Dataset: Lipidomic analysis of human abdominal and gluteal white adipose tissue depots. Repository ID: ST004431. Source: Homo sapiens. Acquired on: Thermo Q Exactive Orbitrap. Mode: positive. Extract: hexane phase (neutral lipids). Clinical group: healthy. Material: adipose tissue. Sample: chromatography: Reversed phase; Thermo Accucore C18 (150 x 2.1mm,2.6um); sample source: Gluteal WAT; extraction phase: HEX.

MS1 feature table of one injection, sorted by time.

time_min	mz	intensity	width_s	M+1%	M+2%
26.76	1009.916	4.3e5	13	75	-
26.81	1004.961	1.1e6	13	74	25
26.81	948.934	7.1e5	14	60	-
26.81	953.889	4.1e5	14	71	-
26.81	1151.108	2.3e5	19	71	-
26.81	868.851	1.5e5	11	-	-
26.85	1049.948	8.8e5	13	72	24
26.85	624.238	4.5e5	507	-	-
26.85	1071.008	3.1e5	13	81	-
26.85	686.203	1.7e5	515	-	-
26.85	826.700	1.5e5	382	-	-
26.85	858.760	1.2e5	235	-	-
26.85	801.696	1.1e5	143	-	-
26.85	830.731	9.3e4	135	-	-
26.85	701.256	9.0e4	33	-	-
26.89	565.568	1.9e5	427	-	-
26.89	422.327	1.8e5	349	-	-
26.89	592.542	1.2e5	372	-	-
26.89	328.358	1.2e5	386	-	-
26.89	773.276	1.0e5	44	-	-
26.99	663.455	7.8e5	631	-	-
26.99	684.205	3.5e5	539	-	-
26.99	698.257	3.5e5	552	66	-
26.99	625.238	2.7e5	555	-	-
26.99	433.332	1.9e5	507	-	-
26.99	537.537	1.6e5	403	-	-
26.99	838.786	1.1e5	22	-	-
26.99	638.310	8.9e4	113	-	-
27.03	854.731	5.2e5	403	-	-
27.03	284.295	4.3e5	539	23	-
27.03	447.348	3.4e5	526	34	-
27.03	549.509	3.1e5	467	-	-
27.03	852.716	2.3e5	350	-	-
27.03	978.944	2.1e5	30	71	-
27.03	531.410	9.2e4	54	-	-
27.03	615.487	7.7e4	16	-	-
27.08	1023.931	1.0e6	13	74	29
27.08	826.778	9.4e4	22	-	-
27.12	371.316	1.1e6	542	-	-
27.12	1059.008	4.1e5	13	86	-
27.12	700.256	1.9e5	513	-	-
27.12	829.727	1.8e5	334	-	-
27.12	257.191	1.7e5	481	-	-
27.12	416.355	1.1e5	201	-	-
27.12	475.311	1.0e5	329	-	-
27.12	792.673	8.5e4	19	-	-
27.17	548.505	8.2e5	448	-	-
27.17	419.317	7.9e5	518	-	-
27.17	647.461	2.2e5	494	51	-
27.17	1153.123	1.9e5	19	75	-
27.17	427.848	1.7e5	443	-	-
27.17	359.860	1.1e5	297	-	-
27.17	333.301	1.0e5	347	-	-
27.21	896.773	1.4e5	206	-	-
27.21	871.761	1.0e5	16	-	-
27.21	269.175	8.3e4	57	-	-
27.26	1032.992	2.9e5	16	75	-
27.26	839.836	2.7e5	13	65	-
27.26	459.303	1.2e5	190	-	-
27.26	337.217	9.9e4	174	-	-
27.26	300.218	8.3e4	32	-	-
27.30	992.960	3.9e5	19	76	-
27.30	259.191	1.7e5	465	-	-
27.30	388.343	1.6e5	497	-	-
27.30	997.916	1.6e5	13	83	-
27.30	325.201	8.4e4	22	-	-
27.35	314.147	3.2e5	518	-	-
27.35	1077.979	2.1e5	11	-	-
27.35	363.172	9.7e4	161	-	-
27.35	388.255	9.5e4	49	-	-
27.39	1073.023	6.2e5	13	74	31
27.39	486.380	8.2e4	27	-	-
27.44	665.462	9.3e4	193	-	-
27.48	331.003	5.3e5	507	-	-
27.48	370.129	2.2e5	505	-	-
27.48	532.386	8.2e4	27	-	-
27.53	1051.964	2.5e5	14	-	-
27.53	312.327	1.7e5	513	-	-
27.53	315.254	1.3e5	448	-	-
27.53	425.366	1.2e5	454	-	-
27.53	861.776	1.1e5	102	-	-
27.57	1047.008	5.3e5	14	79	29
27.57	403.234	2.8e5	571	-	-
27.57	393.290	1.2e5	19	-	-
27.57	712.610	1.1e5	226	-	-
27.57	256.821	8.9e4	46	-	-
27.57	895.775	7.8e4	38	-	-
27.62	420.320	2.3e5	505	-	-
27.62	674.413	1.9e5	518	-	-
27.62	263.082	1.1e5	214	-	-
27.62	550.492	1.0e5	70	-	-
27.62	871.762	7.6e4	19	-	-
27.66	327.009	1.6e6	507	-	-
27.66	855.742	7.4e5	401	-	-
27.66	664.459	3.8e5	578	-	-
27.66	291.872	9.7e4	129	-	-
27.71	313.144	1.5e6	518	-	-
27.71	408.369	2.7e5	571	-	-
27.71	618.350	2.6e5	581	-	-
27.71	637.307	2.1e5	518	-	-
27.71	376.270	1.6e5	473	-	-
27.71	299.222	9.4e4	230	-	-
27.71	552.508	8.1e4	21	-	-
27.71	371.327	7.8e4	27	-	-
27.71	780.671	7.3e4	24	-	-
27.75	327.079	1.6e6	521	-	-
27.75	282.280	1.0e5	167	-	-
27.75	334.838	9.7e4	94	-	-
27.75	674.776	7.9e4	19	-	-
27.84	866.777	8.0e4	22	-	-
27.89	418.244	1.4e6	636	-	-
27.89	251.047	7.9e5	518	-	-
27.89	275.259	2.1e5	512	-	-
27.89	702.538	1.1e5	364	-	-
27.89	916.797	1.0e5	77	-	-
27.89	392.796	8.5e4	19	-	-
27.89	431.918	8.2e4	21	-	-
27.93	369.126	8.9e5	518	-	-
27.93	264.853	8.5e4	13	-	-
27.93	341.233	8.2e4	73	-	-
27.93	325.201	7.9e4	16	-	-
27.93	446.348	7.6e4	48	-	-
27.98	401.218	1.4e5	473	-	-
27.98	552.198	1.2e5	353	-	-
27.98	332.841	9.2e4	121	-	-
27.98	656.584	8.6e4	70	-	-
27.98	289.179	7.5e4	16	-	-
28.02	328.082	3.3e5	515	-	-
28.02	277.129	2.2e5	568	-	-
28.02	767.661	9.5e4	104	-	-
28.02	924.753	9.2e4	93	-	-
28.02	303.158	8.0e4	24	-	-
28.02	325.238	7.1e4	27	-	-
28.07	372.320	2.7e5	515	-	-
28.11	256.264	1.8e5	518	-	-
28.11	404.302	1.2e5	448	-	-
28.11	300.218	8.3e4	32	-	-
28.11	319.225	7.7e4	14	-	-
28.16	251.164	9.2e4	97	-	-
28.16	263.165	9.2e4	75	-	-
28.20	363.254	1.6e5	467	-	-
28.25	284.962	3.6e5	391	-	-
28.25	286.959	3.6e5	394	-	-
28.25	475.416	7.3e4	27	-	-
28.29	329.006	1.6e6	515	-	-
28.29	446.276	1.4e6	636	-	-
28.29	289.274	1.4e5	451	-	-
28.29	288.254	1.3e5	432	-	-
28.29	364.343	1.3e5	440	-	-
28.29	464.375	8.4e4	73	-	-
28.29	351.253	8.2e4	38	-	-
28.34	363.311	1.2e5	317	-	-
28.34	377.327	1.1e5	418	-	-
28.34	453.399	9.8e4	56	-	-
28.34	276.879	8.5e4	46	-	-
28.38	273.262	1.3e5	440	-	-
28.38	565.820	8.0e4	21	-	-
28.42	251.201	3.7e5	589	-	-
28.42	289.179	8.2e4	27	-	-
28.42	260.950	8.1e4	21	-	-
28.47	279.160	1.7e6	510	-	-
28.47	424.364	3.8e5	584	-	-
28.51	313.098	1.7e5	486	-	-
28.51	628.500	1.2e5	391	-	-
28.51	615.487	9.7e4	85	-	-
28.51	371.102	9.6e4	128	-	-
28.56	411.173	1.7e5	494	-	-
28.56	470.813	1.4e5	391	-	-
28.56	495.835	1.4e5	418	-	-
28.56	429.844	1.1e5	361	-	-
28.56	619.353	1.0e5	198	-	-
28.56	699.798	8.4e4	43	-	-
28.56	470.334	8.4e4	32	-	-
28.56	773.276	7.8e4	75	-	-
28.60	468.816	1.6e5	391	-	-
28.60	356.289	9.9e4	134	-	-
28.65	558.511	1.4e5	473	-	-
28.65	531.410	1.0e5	86	-	-
28.69	541.452	8.1e4	51	-	-
28.74	280.163	3.3e5	520	-	-
28.74	300.218	9.1e4	16	-	-
28.74	754.655	8.2e4	66	-	-
28.74	385.179	7.6e4	40	-	-
28.78	255.196	1.0e5	205	-	-
28.82	341.094	8.5e4	82	-	-
28.87	468.391	4.1e5	586	-	-
28.87	274.882	1.2e5	372	-	-
28.87	655.337	1.0e5	295	-	-
28.87	453.399	8.7e4	56	-	-
28.91	646.381	3.8e5	568	-	-
28.91	252.998	2.3e5	536	-	-
28.91	571.462	1.3e5	426	-	-
28.91	279.181	1.0e5	399	-	-
28.91	437.347	8.1e4	72	-	-
28.96	557.446	9.3e4	165	-	-
29.00	780.671	9.6e4	24	-	-
29.05	402.825	1.8e5	405	-	-
29.05	536.167	1.7e5	443	-	-
29.05	454.294	1.0e5	130	-	-
29.05	269.175	8.8e4	64	-	-
